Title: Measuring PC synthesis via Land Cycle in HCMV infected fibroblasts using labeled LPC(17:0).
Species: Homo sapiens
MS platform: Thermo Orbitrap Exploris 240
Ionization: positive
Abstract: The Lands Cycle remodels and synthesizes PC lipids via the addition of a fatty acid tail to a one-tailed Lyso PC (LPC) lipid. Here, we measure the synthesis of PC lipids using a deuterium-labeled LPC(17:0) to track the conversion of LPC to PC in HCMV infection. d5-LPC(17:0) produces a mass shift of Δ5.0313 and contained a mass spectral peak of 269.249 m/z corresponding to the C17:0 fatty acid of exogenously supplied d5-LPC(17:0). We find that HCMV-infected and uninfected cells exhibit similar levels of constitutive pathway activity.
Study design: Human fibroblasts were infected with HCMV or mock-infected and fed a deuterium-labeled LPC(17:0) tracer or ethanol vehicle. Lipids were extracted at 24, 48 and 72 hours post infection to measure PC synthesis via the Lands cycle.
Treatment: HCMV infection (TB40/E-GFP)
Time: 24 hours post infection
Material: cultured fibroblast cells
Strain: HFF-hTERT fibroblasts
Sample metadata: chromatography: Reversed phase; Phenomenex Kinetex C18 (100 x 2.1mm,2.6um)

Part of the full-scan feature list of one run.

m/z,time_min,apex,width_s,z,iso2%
634.613,8.57,1.1e5,4,1,-
1186.817,8.57,9.9e4,3,1,-
420.319,8.57,8.9e4,11,-,-
659.635,8.57,8.7e4,5,-,-
753.677,8.57,7.6e4,4,-,-
441.298,8.57,7.1e4,15,-,-
464.373,8.57,7.0e4,30,-,-
740.657,8.58,5.8e5,5,1,14
325.274,8.58,3.7e5,4,1,-
595.530,8.58,3.4e5,4,-,-
661.519,8.58,3.0e5,4,1,-
1212.034,8.58,2.5e5,3,1,-
859.695,8.58,1.9e5,12,-,-
685.499,8.58,1.7e5,4,-,-
330.305,8.58,1.5e5,4,-,-
847.695,8.58,1.5e5,10,-,-
988.766,8.58,1.3e5,4,1,-
674.572,8.58,8.2e4,4,-,-
808.621,8.58,7.8e4,7,-,-
784.666,8.58,7.5e4,6,-,-
655.567,8.58,7.3e4,3,-,-
849.682,8.59,2.6e5,8,-,-
733.718,8.59,1.9e5,5,1,-
640.624,8.59,9.1e4,3,-,-
732.589,8.59,8.2e4,4,-,-
1010.748,8.59,7.0e4,4,-,-
773.731,8.60,2.6e5,5,1,-
694.593,8.60,1.1e5,4,1,-
673.613,8.60,7.8e4,4,-,-
901.818,8.61,1.3e5,4,1,-
638.644,8.61,9.1e4,4,-,-
622.613,8.64,4.9e5,5,1,-
780.589,8.64,1.8e5,6,1,-
709.718,8.64,1.4e5,3,-,-
644.596,8.64,9.2e4,3,-,-
723.734,8.64,8.0e4,4,-,-
826.713,8.65,5.9e5,4,-,-
590.587,8.65,5.8e5,4,1,-
848.696,8.65,4.6e5,5,-,-
758.606,8.65,4.3e5,7,1,-
608.598,8.65,3.8e5,4,1,20
710.715,8.65,2.3e5,4,-,-
630.579,8.65,2.0e5,4,1,-
666.640,8.65,1.8e5,4,1,-
782.650,8.65,1.6e5,7,1,-
866.744,8.65,1.0e5,5,-,-
618.546,8.65,8.8e4,3,-,-
848.617,8.65,8.0e4,4,-,-
623.501,8.65,7.5e4,2,-,-
878.688,8.66,2.1e5,4,-,-
913.818,8.67,4.8e5,4,1,22
523.508,8.67,1.9e5,4,-,-
563.501,8.67,1.7e5,3,-,-
902.667,8.67,1.4e5,4,-,-
632.634,8.67,1.4e5,4,1,-
541.519,8.67,1.2e5,4,-,-
794.686,8.68,6.1e5,4,1,17
708.650,8.68,2.1e5,6,1,-
686.572,8.68,1.9e5,4,1,-
850.667,8.68,1.5e5,16,1,-
675.666,8.68,1.2e5,4,-,-
711.717,8.68,9.7e4,3,-,-
896.645,8.68,9.1e4,13,-,-
899.803,8.68,8.5e4,2,-,-
881.682,8.68,8.2e4,9,-,-
610.543,8.69,8.6e5,5,1,-
570.550,8.69,8.4e5,4,1,9
742.673,8.69,8.3e5,4,1,-
603.535,8.69,6.9e5,7,1,-
644.563,8.69,5.4e5,4,1,-
727.662,8.69,5.2e5,6,-,-
735.734,8.69,4.8e5,5,1,-
332.321,8.69,3.8e5,4,-,-
1183.077,8.69,3.7e5,3,1,-
656.619,8.69,3.4e5,4,1,-
770.705,8.69,3.1e5,4,1,-
318.305,8.69,2.9e5,4,-,-
1193.064,8.69,2.7e5,3,1,37
1226.049,8.69,2.4e5,3,1,-
1417.203,8.69,2.1e5,3,1,-
764.638,8.69,2.0e5,28,-,-
648.524,8.69,1.9e5,4,-,-
627.567,8.69,1.7e5,4,-,-
892.680,8.69,1.7e5,18,1,-
741.677,8.69,1.6e5,4,-,-
772.664,8.69,1.6e5,4,-,-
741.487,8.69,1.6e5,4,-,-
995.789,8.69,1.6e5,4,1,-
660.613,8.69,1.4e5,7,-,-
1239.118,8.69,1.3e5,3,1,-
733.688,8.69,1.2e5,4,-,-
690.489,8.69,1.2e5,4,-,-
771.669,8.69,1.0e5,3,-,-
588.561,8.69,9.9e4,3,-,-
271.263,8.69,9.7e4,3,-,-
621.545,8.69,9.6e4,4,-,-
537.535,8.69,8.8e4,29,-,-
879.691,8.69,8.7e4,5,-,-
832.670,8.69,8.6e4,11,-,-
341.269,8.69,7.8e4,48,-,-
